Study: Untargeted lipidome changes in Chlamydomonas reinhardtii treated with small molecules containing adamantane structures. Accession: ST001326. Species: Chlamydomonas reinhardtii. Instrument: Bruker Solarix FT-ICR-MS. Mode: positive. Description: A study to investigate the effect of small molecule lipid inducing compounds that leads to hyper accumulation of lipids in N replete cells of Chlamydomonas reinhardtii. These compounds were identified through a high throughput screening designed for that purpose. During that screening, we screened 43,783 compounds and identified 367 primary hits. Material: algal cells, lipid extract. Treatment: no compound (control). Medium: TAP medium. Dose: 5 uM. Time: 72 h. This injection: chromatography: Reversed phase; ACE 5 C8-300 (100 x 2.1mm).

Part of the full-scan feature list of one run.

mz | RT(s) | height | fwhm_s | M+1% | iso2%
872.125 | 1487 | 4.5e6 | 11 | - | -
290.885 | 1487 | 4.1e6 | 9 | - | -
218.161 | 1487 | 2.4e6 | 8 | - | -
436.316 | 1488 | 6.7e6 | 6 | - | -
174.333 | 1488 | 3.6e6 | 8 | - | -
174.325 | 1488 | 7.6e6 | 9 | - | -
218.148 | 1488 | 4.7e6 | 27 | - | -
436.342 | 1488 | 2.8e6 | 11 | - | -
870.829 | 1489 | 6.8e6 | 15 | 80 | 46
872.680 | 1489 | 6.5e6 | 11 | - | -
436.729 | 1489 | 4.4e6 | 27 | - | -
875.480 | 1489 | 3.3e6 | 27 | - | -
956.634 | 1489 | 3.2e6 | 30 | 72 | -
1944.767 | 1489 | 3.0e6 | 28 | - | -
174.519 | 1489 | 2.6e6 | 22 | - | -
291.167 | 1489 | 2.4e6 | 27 | - | -
580.755 | 1489 | 2.1e6 | 19 | 103 | -
872.205 | 1490 | 1.0e7 | 23 | - | -
217.906 | 1490 | 8.7e6 | 5 | - | -
580.676 | 1490 | 8.1e6 | 13 | 112 | -
174.317 | 1490 | 6.4e6 | 28 | - | -
871.120 | 1490 | 6.2e6 | 5 | - | -
956.535 | 1490 | 5.5e6 | 17 | 58 | 21
580.612 | 1490 | 4.1e6 | 16 | 75 | -
290.888 | 1490 | 3.3e6 | 19 | - | -
581.372 | 1490 | 3.3e6 | 17 | - | -
436.795 | 1490 | 2.8e6 | 21 | - | -
174.331 | 1490 | 2.7e6 | 13 | - | -
580.770 | 1490 | 2.7e6 | 21 | 105 | -
872.991 | 1490 | 2.4e6 | 12 | - | -
580.808 | 1490 | 2.2e6 | 10 | - | -
1800.750 | 1490 | 1.9e6 | 10 | 73 | -
872.640 | 1490 | 1.0e7 | 13 | - | -
1740.802 | 1490 | 5.9e6 | 11 | - | -
580.720 | 1490 | 3.0e6 | 12 | 109 | -
580.791 | 1490 | 2.6e6 | 9 | 106 | -
1799.789 | 1490 | 2.0e6 | 5 | - | -
956.599 | 1491 | 3.9e6 | 15 | 74 | 26
580.646 | 1491 | 3.7e6 | 18 | - | -
581.312 | 1491 | 2.5e6 | 15 | - | -
217.918 | 1491 | 2.4e6 | 24 | - | -
217.915 | 1492 | 9.3e6 | 6 | - | -
174.329 | 1492 | 8.6e6 | 6 | - | -
435.498 | 1492 | 6.1e6 | 15 | 51 | -
870.504 | 1492 | 4.8e6 | 9 | - | -
871.853 | 1492 | 4.7e6 | 8 | - | -
1745.577 | 1492 | 2.4e6 | 5 | - | -
218.155 | 1492 | 3.3e6 | 17 | - | -
1928.036 | 1493 | 4.2e6 | 31 | - | -
872.157 | 1493 | 3.7e6 | 10 | 158 | -
435.517 | 1493 | 3.1e6 | 13 | 62 | -
290.843 | 1494 | 9.4e6 | 31 | - | -
580.704 | 1494 | 5.2e6 | 14 | 109 | -
872.087 | 1494 | 3.9e6 | 4 | - | -
580.979 | 1494 | 3.8e6 | 18 | - | -
1437.047 | 1494 | 2.7e6 | 5 | - | -
291.190 | 1494 | 2.4e6 | 28 | - | -
1092.697 | 1494 | 3.9e6 | 17 | 67 | -
1533.930 | 1495 | 8.4e6 | 41 | 103 | 61
893.445 | 1495 | 3.4e6 | 14 | - | -
174.510 | 1496 | 2.2e6 | 17 | - | -
1092.571 | 1496 | 2.1e6 | 16 | - | -
217.885 | 1496 | 7.4e6 | 15 | - | -
290.502 | 1496 | 7.2e6 | 17 | - | -
929.567 | 1496 | 2.1e6 | 12 | 81 | -
436.281 | 1497 | 1.1e7 | 17 | 35 | -
872.709 | 1497 | 4.9e6 | 20 | - | -
290.864 | 1497 | 4.6e6 | 9 | - | -
580.838 | 1497 | 3.2e6 | 24 | 144 | -
1923.922 | 1497 | 2.9e6 | 8 | - | -
1944.794 | 1498 | 2.9e6 | 8 | - | -
874.409 | 1499 | 5.3e6 | 35 | 19 | -
871.207 | 1500 | 7.3e6 | 3 | - | -
1936.350 | 1500 | 6.1e6 | 15 | - | -
1932.174 | 1500 | 5.6e6 | 17 | - | -
291.176 | 1500 | 2.3e6 | 29 | - | -
1065.563 | 1500 | 2.0e6 | 37 | 75 | -
1436.057 | 1500 | 5.0e6 | 19 | 96 | 53
1466.016 | 1500 | 3.3e6 | 14 | - | -
647.120 | 1500 | 2.8e6 | 5 | - | -
748.464 | 1500 | 2.7e6 | 35 | 59 | -
647.588 | 1500 | 2.3e6 | 5 | - | -
1791.991 | 1500 | 2.3e6 | 7 | - | -
646.652 | 1500 | 2.2e6 | 5 | - | -
1932.216 | 1501 | 5.3e6 | 8 | - | -
964.560 | 1501 | 3.6e6 | 9 | 62 | 26
719.546 | 1501 | 3.0e6 | 13 | 33 | -
174.313 | 1501 | 2.6e6 | 8 | - | -
469.310 | 1501 | 2.4e6 | 8 | 56 | -
1940.542 | 1502 | 4.8e6 | 15 | - | -
1928.020 | 1502 | 4.2e6 | 15 | - | -
469.291 | 1502 | 4.2e6 | 9 | 53 | -
1488.991 | 1502 | 3.2e6 | 12 | - | -
174.310 | 1502 | 2.8e6 | 11 | - | -
938.411 | 1502 | 2.2e6 | 9 | - | -
938.479 | 1502 | 6.7e6 | 9 | 57 | -
893.429 | 1502 | 4.7e6 | 19 | 65 | -
872.244 | 1502 | 3.6e6 | 3 | - | -
647.103 | 1502 | 2.7e6 | 4 | - | -
1792.994 | 1502 | 2.6e6 | 7 | - | -
1653.073 | 1502 | 2.4e6 | 11 | 84 | -
646.637 | 1502 | 2.1e6 | 5 | - | -
290.529 | 1503 | 1.1e7 | 5 | - | -
871.261 | 1503 | 6.8e6 | 8 | - | -
748.523 | 1503 | 6.1e6 | 15 | 66 | 17
744.558 | 1503 | 3.4e6 | 11 | 44 | -
718.488 | 1503 | 2.4e6 | 11 | - | -
965.662 | 1504 | 2.9e6 | 10 | - | -
663.437 | 1504 | 2.2e6 | 17 | - | -
680.528 | 1504 | 2.0e6 | 20 | - | -
706.489 | 1504 | 9.9e6 | 5 | 50 | -
718.543 | 1504 | 7.2e6 | 13 | - | -
1467.022 | 1504 | 3.3e6 | 12 | 60 | 26
939.594 | 1504 | 2.9e6 | 5 | - | -
716.504 | 1504 | 2.7e6 | 17 | 46 | -
1094.581 | 1504 | 2.3e6 | 9 | 63 | -
964.602 | 1504 | 2.2e6 | 5 | - | -
964.483 | 1504 | 2.1e6 | 10 | 56 | -
1094.706 | 1506 | 6.7e6 | 9 | 68 | 34
748.492 | 1506 | 4.6e6 | 4 | 53 | -
964.659 | 1506 | 4.5e6 | 11 | - | -
1652.067 | 1506 | 2.3e6 | 11 | - | -
936.630 | 1506 | 2.2e6 | 16 | 53 | -
841.640 | 1506 | 2.1e6 | 13 | 54 | -
654.586 | 1506 | 2.0e6 | 12 | 44 | -
742.489 | 1506 | 1.1e7 | 5 | - | -
647.442 | 1506 | 1.1e7 | 12 | 50 | 16
290.545 | 1506 | 5.5e6 | 5 | - | -
435.827 | 1506 | 4.2e6 | 5 | 38 | -
893.363 | 1506 | 2.5e6 | 18 | - | -
577.492 | 1506 | 2.1e6 | 4 | - | -
893.510 | 1507 | 6.8e6 | 11 | 71 | 33
612.518 | 1507 | 4.9e6 | 7 | - | -
1613.000 | 1507 | 4.4e6 | 21 | 106 | 59
1487.991 | 1507 | 2.7e6 | 18 | - | -
718.517 | 1507 | 2.6e6 | 10 | - | -
798.613 | 1508 | 7.9e6 | 9 | 57 | 18
1407.935 | 1508 | 5.2e6 | 15 | 99 | 51
1211.976 | 1508 | 3.0e6 | 13 | 89 | 43
1408.845 | 1508 | 2.6e6 | 8 | - | -
565.525 | 1508 | 2.1e6 | 13 | - | -
577.506 | 1508 | 5.6e6 | 13 | 41 | -
680.600 | 1508 | 4.5e6 | 9 | 48 | -
647.364 | 1508 | 2.8e6 | 13 | 51 | -
612.472 | 1509 | 3.9e6 | 13 | 42 | -
647.403 | 1509 | 3.1e6 | 11 | 55 | -
435.815 | 1510 | 3.6e6 | 8 | - | -
613.527 | 1510 | 3.0e6 | 6 | - | -
1182.014 | 1510 | 2.2e6 | 13 | - | -
748.416 | 1510 | 2.2e6 | 21 | 59 | -
1207.020 | 1510 | 5.6e6 | 10 | 79 | -
858.603 | 1510 | 4.0e6 | 7 | 62 | -
353.299 | 1510 | 3.2e6 | 15 | 41 | -
799.552 | 1510 | 2.2e6 | 17 | 47 | -
1206.929 | 1510 | 2.1e6 | 6 | 98 | -
1160.036 | 1510 | 2.0e6 | 10 | - | -
791.623 | 1511 | 5.8e6 | 9 | - | -
612.502 | 1511 | 3.0e6 | 12 | - | -
1407.844 | 1511 | 2.3e6 | 9 | - | -
858.634 | 1512 | 5.8e6 | 12 | 54 | -
764.595 | 1512 | 2.9e6 | 23 | - | -
859.559 | 1512 | 2.4e6 | 15 | - | -
1338.995 | 1512 | 2.4e6 | 11 | 37 | -
858.494 | 1512 | 2.2e6 | 14 | 66 | -
843.624 | 1512 | 1.9e6 | 5 | - | -
565.555 | 1513 | 7.7e6 | 14 | 39 | -
790.603 | 1513 | 3.4e6 | 11 | - | -
565.494 | 1513 | 2.1e6 | 15 | - | -
791.609 | 1514 | 1.1e7 | 13 | - | -
650.599 | 1514 | 7.6e6 | 6 | 52 | -
650.560 | 1514 | 5.8e6 | 13 | 48 | -
858.555 | 1514 | 3.8e6 | 13 | - | -
395.792 | 1514 | 2.3e6 | 11 | 61 | -
756.536 | 1514 | 9.2e6 | 6 | 52 | -
764.573 | 1514 | 4.8e6 | 13 | 55 | -
900.560 | 1514 | 2.5e6 | 13 | 50 | -
749.505 | 1514 | 2.5e6 | 7 | - | -
706.367 | 1514 | 2.4e6 | 6 | 45 | -
565.542 | 1515 | 4.8e6 | 13 | 48 | -
325.305 | 1515 | 2.6e6 | 11 | 45 | -
366.299 | 1515 | 2.4e6 | 7 | 47 | -
366.780 | 1516 | 3.6e6 | 7 | - | -
732.370 | 1516 | 2.7e6 | 13 | 46 | -
708.528 | 1516 | 6.4e6 | 16 | 20 | -
371.284 | 1516 | 2.2e6 | 17 | 46 | -
353.270 | 1517 | 8.8e6 | 9 | 10 | -
827.593 | 1517 | 2.7e6 | 7 | - | -
379.309 | 1517 | 2.5e6 | 6 | - | -
760.559 | 1518 | 9.9e6 | 7 | - | -
650.609 | 1518 | 6.8e6 | 4 | 47 | -
843.654 | 1518 | 6.3e6 | 7 | 55 | -
353.277 | 1518 | 4.5e6 | 16 | 49 | -
764.480 | 1518 | 3.5e6 | 17 | 44 | -
900.540 | 1518 | 2.3e6 | 13 | - | -
435.807 | 1518 | 2.0e6 | 11 | 53 | -
744.503 | 1518 | 7.6e6 | 7 | 22 | -
764.532 | 1518 | 3.7e6 | 18 | 52 | -
926.577 | 1518 | 3.0e6 | 12 | 48 | -
858.610 | 1518 | 2.6e6 | 7 | 67 | -
235.519 | 1518 | 2.4e6 | 9 | 42 | -
